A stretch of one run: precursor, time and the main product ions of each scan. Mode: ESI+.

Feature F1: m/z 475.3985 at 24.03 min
321.321,0.25 | 363.327,1.00 | 403.424,0.08 | 419.292,0.25 | 457.441,0.05 | 460.447,0.21

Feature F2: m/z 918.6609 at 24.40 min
133.086,0.25 | 134.089,0.06 | 177.112,0.04 | 309.278,1.00 | 310.281,0.94 | 311.284,0.38

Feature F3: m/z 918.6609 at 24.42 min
309.281,0.19 | 310.271,0.18 | 311.264,0.08 | 900.865,0.09 | 901.737,1.00

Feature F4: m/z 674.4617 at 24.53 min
545.309,0.50 | 583.451,0.12 | 601.264,1.00 | 639.488,0.24 | 655.881,0.05 | 656.869,0.23 | 657.505,0.58 | 665.431,0.06 | 666.170,0.05

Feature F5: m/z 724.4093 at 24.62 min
595.524,0.10 | 599.628,0.12 | 625.646,0.25 | 626.670,0.19 | 637.502,0.26 | 638.352,0.21 | 639.377,0.19 | 661.541,0.21 | 663.480,0.10 | 664.538,0.20 | 665.469,0.18 | 666.690,0.13 | 675.507,0.20 | 688.538,0.13 | 689.543,0.24 | 690.608,0.28 | 691.604,0.14 | 692.545,0.18 | 705.673,0.33 | 706.612,1.00 | 707.619,0.61 | 715.952,0.24

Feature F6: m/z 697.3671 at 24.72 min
102.127,0.11 | 133.085,0.05 | 283.262,0.33 | 376.258,0.08 | 393.086,0.05 | 525.178,0.23 | 581.240,1.00 | 582.242,0.04 | 637.302,0.30 | 659.286,0.16

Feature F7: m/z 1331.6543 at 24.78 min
389.436,0.44 | 419.314,0.27 | 438.468,0.32 | 694.839,0.29 | 756.897,0.47 | 758.116,0.12 | 801.430,0.76 | 820.025,0.55 | 873.530,1.00 | 914.271,0.31 | 983.727,0.44 | 1143.449,0.64 | 1180.008,0.47 | 1245.020,0.23 | 1271.639,0.62 | 1285.051,0.56 | 1295.889,0.19 | 1314.016,0.46 | 1315.147,0.63

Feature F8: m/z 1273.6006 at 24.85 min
525.376,0.14 | 581.341,0.44 | 637.414,1.00

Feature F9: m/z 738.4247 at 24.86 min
283.331,0.32 | 311.389,0.15 | 597.824,0.10 | 636.530,0.14 | 637.490,1.00 | 651.488,0.10 | 659.480,0.18 | 660.547,0.12 | 664.381,0.27 | 678.729,0.20 | 680.702,0.20 | 693.620,0.19 | 702.628,0.27 | 703.625,0.12 | 704.602,0.11 | 706.681,0.13 | 708.783,0.12 | 719.885,0.16 | 720.602,0.99 | 721.677,0.69 | 729.727,0.46 | 730.519,0.12

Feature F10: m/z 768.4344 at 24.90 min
309.312,0.17 | 311.363,0.18 | 533.885,0.11 | 556.384,0.11 | 627.635,0.54 | 637.355,0.10 | 659.471,0.16 | 660.414,0.13 | 688.723,0.09 | 705.305,0.19 | 708.661,0.33 | 724.519,0.15 | 725.640,0.10 | 730.470,0.10 | 732.985,0.12 | 733.638,0.49 | 736.633,0.11 | 737.835,0.12 | 750.731,1.00 | 751.592,0.74 | 756.893,0.10 | 760.176,0.30

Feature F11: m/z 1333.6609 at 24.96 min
421.697,0.31 | 527.549,0.52 | 567.535,0.27 | 637.243,0.48 | 659.308,0.26 | 860.976,0.70 | 877.060,0.70 | 911.412,1.00 | 973.928,0.51 | 1108.008,0.66 | 1134.511,0.54 | 1288.053,0.85 | 1294.354,0.80 | 1317.050,0.46 | 1329.499,0.46

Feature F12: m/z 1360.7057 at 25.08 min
470.277,0.33 | 511.266,0.13 | 630.580,0.24 | 643.778,0.20 | 672.397,0.21 | 749.351,0.30 | 766.052,0.10 | 925.578,0.21 | 1001.679,0.16 | 1026.969,0.45 | 1042.733,0.44 | 1071.804,0.27 | 1231.000,0.13 | 1275.751,0.23 | 1277.089,0.26 | 1287.072,0.39 | 1314.448,0.20 | 1329.341,1.00 | 1331.734,0.38 | 1343.006,0.46 | 1343.762,0.24 | 1351.418,0.69

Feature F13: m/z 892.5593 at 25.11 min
256.262,0.15 | 393.084,0.06 | 525.175,0.20 | 581.240,1.00 | 637.302,0.33

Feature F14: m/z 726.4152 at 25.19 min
369.320,0.17 | 546.470,0.22 | 591.524,0.17 | 627.654,0.57 | 628.690,0.66 | 637.398,0.86 | 639.487,0.21 | 641.634,0.26 | 666.683,1.00 | 667.671,0.43 | 669.542,0.18 | 670.584,0.20 | 677.603,0.57 | 690.919,0.27 | 691.604,0.21 | 692.541,0.45 | 694.606,0.18 | 699.327,0.76 | 700.438,0.27 | 708.504,0.97 | 709.566,0.95 | 710.737,0.16

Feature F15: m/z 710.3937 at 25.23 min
283.280,0.21 | 675.618,0.05 | 692.741,0.13 | 693.589,1.00 | 701.536,0.04

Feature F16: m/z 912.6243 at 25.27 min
227.167,0.86 | 309.260,0.22 | 487.440,0.05 | 894.871,0.10 | 895.726,1.00

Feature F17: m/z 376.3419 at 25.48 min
83.110,0.11 | 85.107,0.10 | 97.112,0.06 | 113.047,0.30 | 131.053,1.00 | 255.290,0.04 | 341.351,0.05 | 358.363,0.18 | 359.314,0.08

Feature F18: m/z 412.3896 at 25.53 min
123.079,0.05 | 238.227,0.13 | 244.170,0.06 | 256.224,0.07 | 283.160,0.05 | 310.248,0.05 | 323.295,0.05 | 336.357,0.06 | 349.342,0.09 | 352.334,0.09 | 353.291,0.05 | 354.433,0.24 | 355.279,0.08 | 359.354,0.05 | 366.415,0.09 | 370.217,0.08 | 376.375,0.11 | 377.387,0.14 | 380.349,0.08 | 393.404,0.20 | 394.339,1.00 | 395.329,0.55

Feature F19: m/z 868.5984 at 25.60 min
171.137,0.98 | 199.168,0.15 | 227.200,1.00 | 309.278,0.12

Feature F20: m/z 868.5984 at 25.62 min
199.144,0.11 | 227.178,1.00 | 309.255,0.20 | 431.262,0.06 | 487.424,0.05 | 850.822,0.09 | 851.715,0.99

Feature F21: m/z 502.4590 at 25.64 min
140.093,0.05 | 363.383,0.41 | 389.477,0.09 | 390.397,1.00 | 391.073,0.04 | 485.431,0.05

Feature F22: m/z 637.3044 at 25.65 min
337.023,0.06 | 393.085,0.15 | 525.178,0.38 | 581.240,1.00 | 637.303,0.15

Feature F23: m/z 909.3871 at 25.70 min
360.135,0.06 | 375.159,0.47 | 376.167,0.66 | 391.190,0.08 | 404.185,0.06 | 635.263,0.04 | 894.363,0.03 | 909.386,1.00

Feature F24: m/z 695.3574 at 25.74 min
184.185,0.09 | 309.332,0.12 | 311.372,0.18 | 403.095,0.08 | 535.352,0.07 | 546.466,0.08 | 597.667,0.07 | 605.553,0.08 | 608.585,0.08 | 621.510,0.11 | 635.662,0.22 | 637.650,0.16 | 639.640,0.10 | 651.538,0.07 | 659.351,0.07 | 660.685,0.08 | 663.628,0.07 | 676.906,0.24 | 677.603,1.00 | 678.657,0.84 | 686.266,0.07 | 687.330,0.14

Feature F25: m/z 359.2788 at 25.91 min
135.064,0.19 | 177.221,0.10 | 191.142,0.16 | 205.140,0.10 | 217.226,0.08 | 233.142,0.23 | 247.091,0.21 | 261.281,0.10 | 268.332,0.33 | 275.297,0.11 | 289.356,0.10 | 299.280,0.16 | 301.262,0.08 | 303.227,0.29 | 313.391,0.09 | 317.239,0.08 | 323.312,0.08 | 324.350,0.08 | 327.289,0.08 | 341.326,1.00 | 342.336,0.31 | 357.378,0.24

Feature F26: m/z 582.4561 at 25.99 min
283.289,0.19 | 526.282,0.21 | 565.457,1.00

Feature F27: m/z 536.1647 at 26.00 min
147.065,0.04 | 149.044,0.63 | 167.055,0.20 | 221.083,0.11 | 223.063,0.09 | 225.042,0.08 | 239.094,0.07 | 281.050,0.61 | 299.061,1.00 | 326.965,0.07 | 341.017,0.07 | 344.975,0.32 | 359.028,0.15 | 415.035,0.19

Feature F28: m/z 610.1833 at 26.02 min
149.044,0.16 | 167.055,0.05 | 221.083,0.24 | 239.094,0.16 | 281.051,0.12 | 285.009,0.27 | 299.061,0.20 | 344.976,0.05 | 355.069,1.00 | 400.983,0.11 | 415.035,0.10 | 418.994,0.07

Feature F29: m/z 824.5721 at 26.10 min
171.137,1.00 | 199.168,0.19 | 227.200,1.00 | 309.278,0.08

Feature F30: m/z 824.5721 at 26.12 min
171.121,0.17 | 199.101,0.11 | 227.215,1.00 | 309.325,0.09 | 431.379,0.05 | 487.459,0.05 | 526.397,0.04 | 806.795,0.12 | 807.674,0.88

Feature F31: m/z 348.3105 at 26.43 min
89.112,0.20 | 133.089,0.14 | 134.101,0.12 | 151.083,0.94 | 152.104,0.42 | 181.144,0.05 | 192.220,0.06 | 208.259,0.05 | 222.205,0.10 | 233.274,0.12 | 260.318,0.07 | 264.255,0.08 | 285.330,0.09 | 289.255,0.14 | 290.208,0.07 | 292.349,0.08 | 295.153,0.06 | 303.300,0.07 | 313.182,0.22 | 330.370,1.00 | 331.263,0.93 | 331.975,0.08

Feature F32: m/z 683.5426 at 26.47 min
115.075,0.05 | 184.069,0.05 | 283.110,0.04 | 313.117,0.14 | 353.152,0.20 | 353.265,0.07 | 369.181,0.70 | 371.264,0.06 | 427.188,0.24 | 543.189,0.14 | 571.221,0.27 | 573.416,0.17 | 582.238,0.10 | 599.250,0.20 | 627.282,1.00 | 638.303,0.12 | 647.455,0.09 | 655.307,0.11

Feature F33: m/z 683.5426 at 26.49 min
341.038,0.14 | 355.142,0.18 | 427.243,0.07 | 429.104,1.00 | 571.381,0.04 | 607.635,0.05 | 625.581,0.06 | 627.354,0.47 | 628.344,0.15 | 647.502,0.22 | 651.585,0.05 | 665.669,0.10 | 666.373,0.06 | 683.536,0.13

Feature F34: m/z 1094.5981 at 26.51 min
341.256,0.14 | 493.283,0.42 | 625.442,0.48 | 777.490,1.00 | 909.590,0.56 | 1077.738,0.04

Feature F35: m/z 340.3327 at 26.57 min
151.191,0.09 | 152.188,0.05 | 193.210,0.05 | 194.154,0.04 | 238.043,0.05 | 239.218,0.04 | 248.276,0.04 | 267.331,0.67 | 270.300,0.07 | 276.319,0.05 | 277.308,0.05 | 279.234,0.09 | 280.328,0.66 | 281.335,0.17 | 282.340,0.09 | 284.239,0.06 | 285.237,0.07 | 298.347,0.29 | 305.266,0.12 | 312.333,1.00 | 313.232,0.05 | 323.340,0.33

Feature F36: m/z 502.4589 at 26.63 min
140.090,0.05 | 363.354,0.42 | 389.396,0.09 | 390.368,1.00 | 484.438,0.06 | 485.399,0.12

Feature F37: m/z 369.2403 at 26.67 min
237.294,0.05 | 247.284,0.04 | 281.205,0.10 | 295.235,0.32 | 299.293,0.05 | 309.380,0.10 | 310.269,0.11 | 311.379,0.07 | 312.348,0.04 | 313.321,0.32 | 323.402,0.06 | 327.248,0.27 | 333.357,0.12 | 351.376,1.00 | 352.399,0.12

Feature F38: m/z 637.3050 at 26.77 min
337.023,0.06 | 393.085,0.14 | 469.116,0.04 | 525.178,0.38 | 581.240,1.00 | 637.303,0.16

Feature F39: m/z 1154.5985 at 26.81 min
499.564,0.36 | 585.524,0.43 | 603.402,0.43 | 636.352,0.36 | 735.705,0.43 | 736.678,0.36 | 742.534,0.42 | 806.649,0.43 | 856.494,0.81 | 858.919,0.34 | 894.695,0.50 | 940.659,0.36 | 999.654,0.59 | 1010.787,0.33 | 1043.114,0.36 | 1067.664,0.91 | 1073.707,0.82 | 1105.740,0.60 | 1123.329,0.71 | 1126.469,0.56 | 1136.781,1.00 | 1137.703,0.35

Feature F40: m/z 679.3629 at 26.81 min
125.000,0.04 | 184.073,1.00 | 185.076,0.09

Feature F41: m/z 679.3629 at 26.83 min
184.067,0.36 | 309.372,0.17 | 441.373,0.09 | 491.502,0.12 | 567.236,0.05 | 592.591,0.05 | 603.621,0.05 | 605.388,0.07 | 607.385,0.04 | 618.430,0.07 | 619.610,0.14 | 621.571,0.31 | 623.508,0.16 | 633.523,0.05 | 635.587,0.07 | 647.585,0.21 | 649.305,0.08 | 660.907,0.27 | 661.602,1.00 | 662.560,0.67 | 664.492,0.06 | 671.029,0.08

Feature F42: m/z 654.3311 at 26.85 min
542.506,0.14 | 580.537,0.08 | 581.466,0.09 | 594.499,0.04 | 596.628,0.06 | 597.811,0.04 | 619.462,0.05 | 636.530,0.11 | 637.388,1.00

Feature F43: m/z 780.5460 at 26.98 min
171.076,0.29 | 227.171,1.00 | 309.347,0.04 | 487.337,0.06 | 721.636,0.09 | 762.651,0.12 | 763.618,0.73

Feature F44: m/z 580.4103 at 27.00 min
496.446,1.00 | 497.166,0.05 | 524.445,0.22 | 525.301,0.08

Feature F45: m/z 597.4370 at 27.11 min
537.404,0.04 | 539.451,0.05 | 579.527,0.16 | 580.486,1.00

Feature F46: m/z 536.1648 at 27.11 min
149.044,0.51 | 167.055,0.15 | 221.083,0.10 | 223.063,0.10 | 239.094,0.07 | 281.050,0.58 | 299.061,1.00 | 326.965,0.05 | 341.017,0.08 | 344.975,0.20 | 359.027,0.16 | 415.035,0.46

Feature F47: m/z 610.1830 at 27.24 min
149.044,0.44 | 167.055,0.14 | 221.083,0.47 | 225.042,0.07 | 239.094,0.30 | 266.998,0.12 | 268.977,0.04 | 281.050,0.26 | 283.262,0.09 | 285.009,0.94 | 299.061,0.46 | 344.975,0.15 | 355.068,1.00 | 400.983,0.25 | 415.035,0.09 | 418.993,0.15

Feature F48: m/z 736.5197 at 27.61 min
171.107,0.38 | 227.190,0.99 | 227.950,0.05 | 719.514,1.00

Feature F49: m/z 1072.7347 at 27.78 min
171.137,0.10 | 199.168,0.98 | 227.200,1.00 | 255.231,0.11 | 337.309,0.05

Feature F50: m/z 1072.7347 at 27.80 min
227.245,0.91 | 302.986,0.06 | 331.255,0.13 | 337.387,0.35 | 359.413,0.15 | 393.380,0.05 | 586.951,0.07 | 706.453,0.07 | 751.812,0.06 | 857.646,0.08 | 865.072,0.07 | 922.700,0.09 | 968.953,0.06 | 986.127,0.06 | 988.092,0.14 | 996.862,0.08 | 1006.757,0.06 | 1023.388,0.07 | 1037.750,0.13 | 1040.846,0.09 | 1054.974,0.28 | 1055.902,1.00

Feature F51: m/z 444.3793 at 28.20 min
257.200,0.09 | 311.368,0.07 | 317.310,0.06 | 325.401,0.18 | 332.131,0.07 | 345.333,0.17 | 356.286,0.06 | 359.225,0.18 | 363.220,0.07 | 367.233,0.07 | 371.362,0.07 | 384.335,0.16 | 385.310,0.06 | 386.326,0.19 | 388.449,0.18 | 399.369,0.09 | 408.461,0.11 | 409.408,0.33 | 414.486,0.07 | 416.243,0.08 | 426.423,0.70 | 427.327,1.00

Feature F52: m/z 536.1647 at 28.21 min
147.065,0.04 | 149.044,0.62 | 167.055,0.19 | 221.083,0.11 | 223.063,0.08 | 225.042,0.07 | 239.094,0.07 | 281.050,0.59 | 299.061,1.00 | 326.964,0.08 | 341.017,0.08 | 344.975,0.32 | 359.028,0.14 | 415.035,0.20

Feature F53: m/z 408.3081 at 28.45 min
220.140,0.18 | 221.156,0.90 | 222.158,0.23 | 248.208,0.08 | 249.173,0.34 | 250.180,1.00 | 266.169,0.78 | 267.124,0.06 | 294.257,0.09 | 334.412,0.09 | 362.314,0.74 | 363.385,0.12 | 389.402,0.12 | 390.378,0.29 | 391.329,0.07 | 406.347,0.37

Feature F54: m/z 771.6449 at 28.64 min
369.235,0.14 | 487.366,0.21 | 552.731,0.21 | 612.532,0.20 | 626.513,0.16 | 659.789,0.22 | 673.811,0.34 | 686.456,0.20 | 693.229,0.25 | 697.487,0.45 | 699.929,0.37 | 711.383,0.36 | 712.766,0.27 | 713.675,0.52 | 718.805,0.14 | 727.497,0.16 | 728.594,0.20 | 738.721,0.21 | 739.691,0.47 | 753.660,1.00 | 754.662,0.45 | 762.555,0.18

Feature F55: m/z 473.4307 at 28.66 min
123.124,0.05 | 225.197,0.04 | 307.382,0.06 | 311.223,0.05 | 329.223,0.06 | 342.383,0.05 | 343.367,0.05 | 347.191,0.06 | 389.355,0.05 | 399.322,0.05 | 413.306,0.13 | 415.450,0.13 | 417.287,0.50 | 418.330,0.05 | 427.329,0.04 | 431.462,0.04 | 437.504,0.11 | 438.396,0.09 | 455.400,0.78 | 456.470,0.34 | 458.318,0.08 | 473.431,1.00

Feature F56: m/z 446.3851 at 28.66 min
109.100,0.08 | 120.966,0.09 | 149.059,0.20 | 150.044,0.05 | 150.069,0.06 | 176.991,0.37 | 184.176,0.05 | 218.161,0.05 | 297.278,0.17 | 311.293,0.13 | 312.299,0.06 | 342.017,0.12 | 342.382,0.06 | 345.238,0.33 | 346.241,1.00 | 347.016,0.05 | 360.029,0.18 | 416.320,0.14 | 427.191,0.05 | 428.316,0.14 | 446.389,0.51

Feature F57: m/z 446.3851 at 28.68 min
320.317,0.04 | 342.203,0.05 | 346.379,0.08 | 386.352,0.05 | 390.337,0.07 | 411.288,0.06 | 428.457,0.29 | 429.373,0.35 | 430.181,1.00 | 437.930,0.31

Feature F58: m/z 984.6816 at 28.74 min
199.138,0.23 | 227.177,1.00 | 331.294,0.05 | 359.372,0.06 | 487.481,0.04 | 531.486,0.06 | 966.901,0.11 | 967.773,0.51

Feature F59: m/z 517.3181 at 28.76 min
233.214,0.06 | 251.094,0.06 | 311.335,0.28 | 331.171,0.07 | 359.091,0.06 | 377.312,0.27 | 391.328,0.30 | 401.352,0.07 | 429.391,0.08 | 441.184,0.07 | 442.659,0.06 | 443.399,0.09 | 454.162,0.10 | 457.360,0.17 | 459.510,0.14 | 461.444,0.10 | 481.474,0.16 | 482.405,0.08 | 485.350,0.11 | 499.526,1.00 | 500.391,0.21 | 509.043,0.22

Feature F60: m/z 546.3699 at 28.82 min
459.417,0.10 | 461.353,0.05 | 486.527,0.05 | 487.444,0.19 | 488.354,0.08 | 511.528,0.06 | 514.431,0.05 | 527.516,0.10 | 528.542,0.36 | 529.466,1.00 | 530.290,0.05 | 538.099,0.08

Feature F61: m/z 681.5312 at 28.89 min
102.128,0.04 | 117.091,0.05 | 124.080,0.05 | 133.085,0.52 | 177.111,0.21 | 184.073,0.11 | 376.259,0.05 | 510.368,0.29 | 594.424,1.00 | 681.526,0.18

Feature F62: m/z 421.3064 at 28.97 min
269.190,0.06 | 351.183,0.07 | 361.355,0.07 | 363.312,0.06 | 365.240,0.05 | 375.394,0.05 | 385.365,0.19 | 403.380,1.00 | 404.255,0.06

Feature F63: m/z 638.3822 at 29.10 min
353.192,0.05 | 354.208,0.06 | 526.262,0.05 | 581.402,0.16 | 582.370,1.00 | 629.637,0.33

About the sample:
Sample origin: Homo sapiens
Mass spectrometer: LTQ Orbitrap Velos
Material: primary lung fibroblasts
Method: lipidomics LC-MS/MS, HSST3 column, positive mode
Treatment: mock infection (control)
Time: 0 h
Project: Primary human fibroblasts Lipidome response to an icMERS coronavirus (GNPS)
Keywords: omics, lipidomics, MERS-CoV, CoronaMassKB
